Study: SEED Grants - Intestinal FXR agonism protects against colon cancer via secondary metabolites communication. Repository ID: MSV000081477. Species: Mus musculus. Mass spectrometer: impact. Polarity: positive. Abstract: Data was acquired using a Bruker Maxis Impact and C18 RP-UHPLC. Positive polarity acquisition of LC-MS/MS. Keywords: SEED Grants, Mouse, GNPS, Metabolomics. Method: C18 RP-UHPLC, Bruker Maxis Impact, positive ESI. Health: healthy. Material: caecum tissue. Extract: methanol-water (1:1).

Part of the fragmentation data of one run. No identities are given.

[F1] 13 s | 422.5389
strong (>30%): 142.9475 177.0593 191.0771
medium (5-30%): 130.0857 147.1149 164.9297 180.9033 192.0756 196.8708 199.9906 207.0499 221.0807 223.1108 275.0273 277.0452 279.1780 289.0433 290.9957 308.0501 337.1717 353.1492 402.9855

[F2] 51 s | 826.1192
strong (>30%): 188.0707 622.0287
medium (5-30%): 205.0971 623.0320
weak (<5%): 189.0737

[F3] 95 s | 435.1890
strong (>30%): 161.0475 179.0593 207.0527 225.0658 293.1286
medium (5-30%): 143.0394 153.0220 171.0424 189.0414 197.0717 209.0575 217.0360 229.1120 247.1240 275.1155 294.1259 303.1105 321.1173 321.1455 339.1327
weak (<5%): 322.1393 333.1744

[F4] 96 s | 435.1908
strong (>30%): 143.0372 161.0487 179.0597 207.0549 225.0622 247.1213 293.1278
medium (5-30%): 171.0318 180.0619 189.0424 197.0718 226.0634 227.0729 229.1122 243.0738 253.0594 257.1008 275.1183 321.1194 339.1334
weak (<5%): 180.0336 217.0386

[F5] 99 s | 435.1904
strong (>30%): 161.0480 179.0586 207.0541 225.0644 247.1224 293.1273
medium (5-30%): 125.0258 143.0378 153.0212 162.0497 171.0298 189.0446 197.0692 226.0668 229.1132 235.0486 243.0725 257.1093 275.1146 294.1302 321.1229 339.1310

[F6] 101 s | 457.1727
strong (>30%): 229.0352 247.0471 343.1028
medium (5-30%): 167.0669 173.0028 183.0305 186.0769 201.0420 211.0232 232.8917 245.0310 245.1111 249.0190 295.0825 297.0992 314.1272 325.0959 340.0946 361.1143
weak (<5%): 86.0975 226.9703 265.0354

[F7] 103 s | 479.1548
strong (>30%): 177.0479
medium (5-30%): 153.0689 178.0558 189.0415 207.0612 208.0623 216.1010 235.0472 247.1214 251.0187 253.0583 284.0269 293.1431 321.1180 339.1336 365.0810 373.0533 479.1535
weak (<5%): 136.9464 225.0667 265.1311 279.0034

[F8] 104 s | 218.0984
strong (>30%): 110.9761 165.0070 179.0218 189.0436 207.0539
medium (5-30%): 124.9919 128.9845 133.0180 143.0015 146.9954 153.0244 160.0792 161.0118 161.0510 166.0146 171.0314 172.0435 179.0595 183.0173 197.0319 208.0547
weak (<5%): 130.0165

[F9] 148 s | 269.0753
strong (>30%): 103.0530 105.0704 107.0255 121.0660 159.0135 177.0228 195.0332 241.0412
medium (5-30%): 80.0104 89.0152 91.0564 98.0204 104.0617 108.0331 110.0695 121.0201 130.0295 131.0485 178.0237 192.9985 196.0365 213.0446

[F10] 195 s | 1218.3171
strong (>30%): 408.0528 552.0966 714.1517 876.1993 877.2072 1038.2599 1218.3171
medium (5-30%): 390.0424 409.0618 553.0970 696.1401 715.1534 716.1480 732.1589 840.1876 841.1815 878.2039 1039.2517 1040.2611 1057.2733 1058.2816 1200.3169

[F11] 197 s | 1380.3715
strong (>30%): 714.1495 715.1491 876.1948 877.2040 1380.3669
medium (5-30%): 390.0413 391.0475 408.0493 534.0771 535.1000 552.1016 554.1196 716.1491 878.1843 1038.2600 1039.2561 1056.2479 1200.2887 1200.3694 1201.3373 1202.3014 1363.3534

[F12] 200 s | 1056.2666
strong (>30%): 408.0531 552.0978 714.1504 876.2076 1056.2615
medium (5-30%): 348.0859 374.0653 390.0421 409.0559 553.1002 554.1008 696.1352 715.1531 716.1494 840.1823 841.1694 842.1819 877.2084 878.2072 894.2109 895.2189 1038.2465

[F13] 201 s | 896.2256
strong (>30%): 408.0527 896.2249
medium (5-30%): 348.0874 374.0630 390.0424 409.0561 536.0999 552.0945 553.1009 554.1027 714.1471 734.1728 735.1772 876.2018 894.2100
weak (<5%): 349.0937 375.0625 391.0469 392.0519 410.0520 715.1492 736.1726

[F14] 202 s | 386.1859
strong (>30%): 182.0486 194.0496 290.1412 386.1841
medium (5-30%): 114.0644 117.0815 146.0516 161.0619 175.0797 181.0414 185.0894 196.0439 234.0768 253.0843 276.1292 285.1126 295.1020 311.0981 332.1526 350.1630 368.1754 384.2075

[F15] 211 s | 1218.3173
strong (>30%): 552.0942 714.1477 715.1477 876.2003 1218.3108
medium (5-30%): 390.0462 391.0464 553.0923 554.1027 696.1413 697.1377 716.1485 877.1975 878.1941 1038.2522 1039.2618 1201.3134
weak (<5%): 408.0592 717.1573 840.1810 1040.2460 1200.2946

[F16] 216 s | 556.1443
strong (>30%): 348.0867 374.0647 392.0757 556.1434
medium (5-30%): 349.0895 375.0675 393.0783
weak (<5%): 350.0930 376.0717 394.0840

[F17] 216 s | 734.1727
strong (>30%): 390.0421 734.1754
medium (5-30%): 348.0864 374.0658 391.0456 392.0431 408.0526 409.0552 534.0839 535.0889 552.0963
weak (<5%): 553.1002

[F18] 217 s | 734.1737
strong (>30%): 390.0427 408.0529 734.1749
medium (5-30%): 348.0856 374.0637 391.0446 392.0442 409.0566 534.0847 552.0934 553.0942
weak (<5%): 375.0646 535.0859

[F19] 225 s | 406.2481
strong (>30%): 137.0588 219.0663 285.1129 327.1228 337.1070 355.1163
medium (5-30%): 161.0596 171.0623 183.0984 191.0724 213.0874 253.0883 263.1464 267.0989 277.0863 281.1522 286.1114 328.1217 345.1374 349.0905 371.2560 404.2308

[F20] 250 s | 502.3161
strong (>30%): 502.3153
medium (5-30%): 121.1004 147.1155 187.1474 189.1285 197.1284 229.1247 335.2287 484.3022
weak (<5%): 173.0571 185.1338 191.1427 194.0540 201.1205 203.1384 231.1429 257.1915 311.0797 423.2923 427.2042 440.3141 500.2943

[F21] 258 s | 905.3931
strong (>30%): 905.3935
weak (<5%): 138.0943 141.0992 201.1182 227.1022 242.1809 274.1187 299.1130 325.1043 326.1081 353.2041 373.0685 414.1931 435.1275 443.1910 461.2599 473.1469 597.3503 651.3253 709.3578 903.3751 903.4315

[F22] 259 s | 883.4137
strong (>30%): 129.1014 323.0937 439.1811 617.2532 618.2496
medium (5-30%): 120.0829 169.0927 181.0591 217.0802 260.1027 267.1703 293.1514 316.1358 324.0905 422.1563 437.1663 440.1841 589.2477 615.2320 872.4633 880.6537 883.4181

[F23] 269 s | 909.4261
strong (>30%): 909.4257
medium (5-30%): 643.2579
weak (<5%): 120.0821 129.0991 136.0753 147.0733 159.0860 200.1407 212.1027 288.2094 289.1470 299.1405 318.1282 393.1729 443.1883 564.2766 608.8150 643.3143 644.2663 759.3404 862.1266 865.3862

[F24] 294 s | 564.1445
strong (>30%): 505.1322 564.1445
medium (5-30%): 446.1187 506.1353
weak (<5%): 503.1364 507.1407 562.1518

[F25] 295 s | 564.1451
strong (>30%): 505.1316 564.1455
medium (5-30%): 446.1181 506.1354
weak (<5%): 447.1225 503.1359 507.1380 562.1466

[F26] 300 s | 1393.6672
strong (>30%): 229.0820 244.0921 357.1399 470.2232 1393.6604
medium (5-30%): 129.0641 246.1071 358.1461 442.2294 471.2249 488.2074 505.2862 553.2561 554.2631 571.2717 612.3170 682.3065 685.8502 737.3821 1115.0183 1286.6127 1287.0984

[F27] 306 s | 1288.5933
strong (>30%): 258.1084 330.1656 515.2078
medium (5-30%): 181.0601 182.0818 195.0755 199.0714 203.1199 211.1063 212.1022 221.0914 239.1010 259.1112 271.1310 331.1674 420.1636 475.2347 516.2152 587.2776 677.2573 678.2610 844.3625

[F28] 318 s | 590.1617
strong (>30%): 531.1459 590.1600
medium (5-30%): 532.1490 588.1691
weak (<5%): 180.1018 185.0959 472.1305 473.1461 529.1544 533.1568

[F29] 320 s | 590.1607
strong (>30%): 531.1505 590.1627
medium (5-30%): 180.1012 532.1487 533.1599 588.1699
weak (<5%): 114.0462 163.1480 189.0349 237.0989 303.1809 331.0729 472.1411 496.3284 509.3151 517.1245 519.1377 529.1527 531.0945 532.2263 534.1669 547.2664

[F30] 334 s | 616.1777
strong (>30%): 557.1616 616.1768
medium (5-30%): 558.1678 559.1636
weak (<5%): 109.0979 130.0665 189.1603 216.1856 264.9915 271.0978 303.2278 397.6830 498.1351 523.6714 555.1624 558.0249 559.0213 597.2758 614.1752

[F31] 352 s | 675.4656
strong (>30%): 275.1993 293.2109
medium (5-30%): 153.0968 247.2046 257.1904 265.2173 276.2025 294.2125 311.2208
weak (<5%): 107.0845 109.1001 123.1137 145.1024 258.1877 295.2155 673.4507

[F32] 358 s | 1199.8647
strong (>30%): 415.2808
medium (5-30%): 416.2846 433.2915 434.2955 807.5717 808.5769

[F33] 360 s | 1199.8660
strong (>30%): 415.2809
medium (5-30%): 416.2852 433.2922 434.2948 807.5720 808.5747
weak (<5%): 417.2872

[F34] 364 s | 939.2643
strong (>30%): 187.1070 483.3417
medium (5-30%): 102.0542 120.0833 129.1046 136.0753 167.0879 185.1273 197.1275 200.1043 201.1295 209.0986 214.1596 240.1366 428.2279 429.2241 430.2325 592.2698 690.8832 795.9195 849.4064 870.4302

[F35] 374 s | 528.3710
strong (>30%): 528.3658
medium (5-30%): 123.0836 168.1312 192.1064 198.0174 198.9931 272.9135 282.9306 322.3109 370.7266 377.3166 382.1320 383.3305 389.1909 396.1942 397.2823 403.7407 416.3357 441.3456 484.3446 511.3654 512.3495

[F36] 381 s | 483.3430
strong (>30%): 483.3444
medium (5-30%): 481.3290
weak (<5%): 84.0792 96.0923 111.0906 129.1018 131.0792 140.0722 149.0990 150.0987 175.1449 189.1728 198.1156 218.1559 227.1704 233.1241 263.0912 385.3331 401.2894 481.4044

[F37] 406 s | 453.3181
strong (>30%): 453.3196
medium (5-30%): 83.0854 115.0414 131.0846 140.9002 145.1019 149.0979 155.0111 160.1174 175.1076 177.0865 188.1565 191.1077 201.0544 210.9272 225.0745 241.2175 280.1045 281.1226 287.2331 298.1646 451.2028

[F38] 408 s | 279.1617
strong (>30%): 149.0228
medium (5-30%): 105.0701 121.0283 121.1050 147.1176 150.0271 167.0436 189.0429
weak (<5%): 86.0923 93.0913 97.0987 109.1037 117.0744 133.0727 149.0933 149.1524 150.0021 160.1266 221.0525 225.1076 228.1707 228.9950

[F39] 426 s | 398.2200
strong (>30%): 167.0361 170.9964 174.9893 185.0124 189.0066 191.0044 199.0244 203.0206 205.0182 215.0576 217.0426 335.1655 337.1809 339.2207 355.1937
medium (5-30%): 140.9942 153.0196 187.0052 201.0357 213.0432 336.1716 356.1945

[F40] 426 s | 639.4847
strong (>30%): 339.2193 357.2304 358.2346 375.2411
medium (5-30%): 321.2064 340.2243 359.2350 376.2459 639.4849
weak (<5%): 140.0734 323.2589 345.2315 357.1827 574.7544 637.3326

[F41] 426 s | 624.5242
strong (>30%): 323.2551 622.0289
medium (5-30%): 324.2591 477.9902 540.0061
weak (<5%): 558.0166

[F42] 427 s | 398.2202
strong (>30%): 170.9939 174.9895 185.0098 189.0058 199.0265 203.0208 215.0585 217.0360 335.1671 337.1790 353.1809 355.1943 356.1968 357.2316
medium (5-30%): 142.9988 149.0115 171.0308 173.0123 177.0067 195.0650 284.0930 339.2235

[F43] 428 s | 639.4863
strong (>30%): 339.2202 357.2319 375.2400
medium (5-30%): 148.0214 184.0767 185.1057 193.1560 264.2427 317.2050 321.2008 324.2701 336.2504 340.2205 341.2295 343.2043 345.2342 356.2424 358.2309 376.2405 450.2202 511.1953 639.4869

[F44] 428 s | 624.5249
strong (>30%): 622.0294
medium (5-30%): 540.0073
weak (<5%): 323.2595 475.9914 477.9886 558.0167

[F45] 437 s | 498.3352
strong (>30%): 266.2838 324.2719 498.3376
medium (5-30%): 114.0378 130.0473 135.1137 142.0492 147.0754 184.0589 215.0504 216.0325 227.1870 267.2819 290.2823 307.2460 325.2753 369.2988 370.2850 378.3023 395.3211 481.3134 482.3135

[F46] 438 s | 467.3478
strong (>30%): 467.3489
medium (5-30%): 133.0616 143.0855 148.1258 149.0940 155.0056 158.9969 165.0494 182.0782 185.1373 189.1681 191.1805 204.1585 213.1578 264.2686 278.2796 294.3124 321.2521 324.2871 355.2107 451.3487 465.2970

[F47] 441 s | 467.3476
strong (>30%): 467.3506
medium (5-30%): 86.0626 133.0908 136.0747 147.1171 155.0122 155.0942 167.0371 180.1810 189.1318 225.0761 264.2665 269.8321 294.3169 305.2887 315.7179 324.2959 341.8295 400.8008 410.7092 413.8077 465.3323

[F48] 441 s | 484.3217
strong (>30%): 266.2817 324.2729 484.3207
medium (5-30%): 109.1032 116.0509 123.1157 124.1131 133.0613 133.1022 202.0177 203.1786 243.2088 267.2874 278.2839 307.2453 312.2798 325.2750 336.2922 381.3153 467.3011 481.3737 482.3755

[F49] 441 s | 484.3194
strong (>30%): 324.2722 481.3756 484.3178
medium (5-30%): 109.1015 133.0548 155.0094 174.0226 202.0145 203.1787 217.0312 266.2853 267.2849 312.2693 325.2756 336.2863 349.2011 381.3112 441.2664 467.2996 467.3484 481.3244 482.3686

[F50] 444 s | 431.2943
strong (>30%): 298.2550
medium (5-30%): 102.0556 109.0993 116.0530 238.2594 240.2662 241.2767 264.2653 281.2321 284.2392 299.2579 300.2488 328.2824 329.2878 386.2732 414.2623 431.2898
weak (<5%): 76.0245 107.0852 142.0491 146.0259 282.2773

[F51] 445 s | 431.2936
strong (>30%): 240.2663 298.2562
medium (5-30%): 116.0522 190.0174 226.2580 241.2781 252.2692 281.2326 284.2437 299.2579 328.2867 414.2709 431.2913
weak (<5%): 113.0000 146.0296 164.0401 203.1803 238.2572 264.2680 282.2335 300.2628 331.7431

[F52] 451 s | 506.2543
strong (>30%): 105.0707 249.1115
medium (5-30%): 106.0736 119.0507 121.0650 250.1156 467.3519
weak (<5%): 93.0700 103.0532 111.0462 129.0542

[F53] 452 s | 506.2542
strong (>30%): 105.0707 249.1124
medium (5-30%): 106.0735 119.0487 121.0672 129.0556 250.1151 467.3560
weak (<5%): 103.0552 111.0463 122.0687 489.2288

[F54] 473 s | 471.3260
strong (>30%): 324.2714
medium (5-30%): 140.0674 266.2832 290.2879 307.2443 325.2744 326.2740 368.3174 471.3234
weak (<5%): 95.0876 116.0514 120.0648 142.0342 160.0432 178.0498 264.2758 281.2281 370.2725 453.3096

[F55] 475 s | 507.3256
strong (>30%): 240.2669 298.2575
medium (5-30%): 95.0866 116.0542 136.0760 165.0564 182.0822 190.0889 203.1772 222.0576 238.2581 255.2122 264.2673 281.2323 299.2591 351.2224 369.3511 382.1739 404.3217 448.4010 461.3193 507.3206

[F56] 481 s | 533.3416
strong (>30%): 324.2719
medium (5-30%): 116.0528 136.0755 165.0566 182.0806 190.0875 222.0590 266.2837 290.2844 307.2458 325.2744 430.3299 431.3333 533.3412
weak (<5%): 97.0122 176.0699 197.0817 264.2686 267.2892 281.2296 326.2667 384.3265

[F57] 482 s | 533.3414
strong (>30%): 324.2726 533.3412
medium (5-30%): 136.0775 182.0823 188.0699 190.0861 197.0789 222.0590 264.2703 266.2837 267.2858 307.2465 325.2764 326.2682 430.3330 516.3209
weak (<5%): 223.0630 278.2839 281.2277 290.2914 384.3268 431.3388

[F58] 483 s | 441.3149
strong (>30%): 324.2736 338.3054 441.3178
medium (5-30%): 95.0875 116.0537 121.1015 130.0295 139.0577 147.1146 149.0981 158.0309 255.1576 264.2702 266.2844 267.2851 281.2274 290.2843 292.3010 296.2435 297.2456 325.2789 339.3094

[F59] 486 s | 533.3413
strong (>30%): 324.2713
medium (5-30%): 109.0996 116.0540 128.0725 136.0771 144.0585 147.0476 165.0703 182.0864 213.0711 236.0854 266.2913 267.2866 273.2576 290.2827 296.9573 307.2432 325.2749 384.3264 430.3339 487.3335 533.3458

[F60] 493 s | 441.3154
strong (>30%): 266.2884 284.2406 324.2733 338.3049
medium (5-30%): 95.0876 130.0327 135.1196 158.0324 285.2454 290.2802 292.3036 305.2796 307.2460 325.2771 326.2653 339.3102
weak (<5%): 127.0559 214.0581 226.2503 264.2677 267.2860 395.3147
